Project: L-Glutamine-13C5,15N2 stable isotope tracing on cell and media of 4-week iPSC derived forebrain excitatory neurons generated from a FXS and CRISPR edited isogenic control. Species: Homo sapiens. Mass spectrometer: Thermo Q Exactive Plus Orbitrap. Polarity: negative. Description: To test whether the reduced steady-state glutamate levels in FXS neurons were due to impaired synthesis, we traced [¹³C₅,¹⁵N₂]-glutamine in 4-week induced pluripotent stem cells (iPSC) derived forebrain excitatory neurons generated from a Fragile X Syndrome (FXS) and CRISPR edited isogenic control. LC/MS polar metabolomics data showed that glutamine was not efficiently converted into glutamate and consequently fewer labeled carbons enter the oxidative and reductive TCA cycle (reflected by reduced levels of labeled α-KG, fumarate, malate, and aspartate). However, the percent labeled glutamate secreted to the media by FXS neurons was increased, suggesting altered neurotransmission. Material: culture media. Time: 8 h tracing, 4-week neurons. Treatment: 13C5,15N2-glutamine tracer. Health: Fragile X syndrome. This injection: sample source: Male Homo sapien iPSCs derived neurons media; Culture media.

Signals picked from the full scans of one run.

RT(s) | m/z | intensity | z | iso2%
692 | 270.111 | 1.1e5 | - | -
692 | 156.041 | 1.1e5 | - | -
692 | 235.083 | 1.0e5 | - | -
692 | 248.079 | 1.0e5 | - | -
692 | 224.058 | 1.0e5 | - | -
692 | 269.080 | 9.9e4 | - | -
692 | 233.104 | 9.7e4 | - | -
692 | 228.053 | 9.6e4 | - | -
694 | 252.924 | 1.6e5 | - | -
694 | 130.050 | 1.6e5 | - | -
696 | 117.020 | 4.6e5 | - | -
696 | 125.071 | 1.5e5 | - | -
696 | 207.052 | 1.3e5 | - | -
696 | 239.069 | 1.2e5 | - | -
696 | 187.081 | 1.2e5 | - | -
696 | 257.079 | 1.1e5 | - | -
696 | 163.069 | 1.1e5 | - | -
696 | 129.029 | 1.1e5 | - | -
696 | 99.055 | 9.6e4 | - | -
697 | 226.110 | 1.1e5 | - | -
698 | 253.085 | 1.9e5 | - | -
698 | 251.105 | 1.4e5 | 1 | -
698 | 404.132 | 1.3e5 | - | -
698 | 204.052 | 1.2e5 | - | -
702 | 154.946 | 1.1e5 | - | -
705 | 386.034 | 1.1e5 | - | -
705 | 252.100 | 1.2e5 | - | -
707 | 116.024 | 7.4e5 | - | -
707 | 228.089 | 5.9e5 | 1 | 2
707 | 117.020 | 4.8e5 | - | -
707 | 225.089 | 4.5e5 | - | -
707 | 172.051 | 3.4e5 | - | -
707 | 137.046 | 3.3e5 | - | -
707 | 155.035 | 3.3e5 | - | -
707 | 199.073 | 3.0e5 | - | -
707 | 76.003 | 2.9e5 | - | -
707 | 229.084 | 2.9e5 | 1 | -
707 | 255.100 | 2.8e5 | 1 | -
707 | 230.105 | 2.6e5 | 1 | -
707 | 118.004 | 2.6e5 | - | -
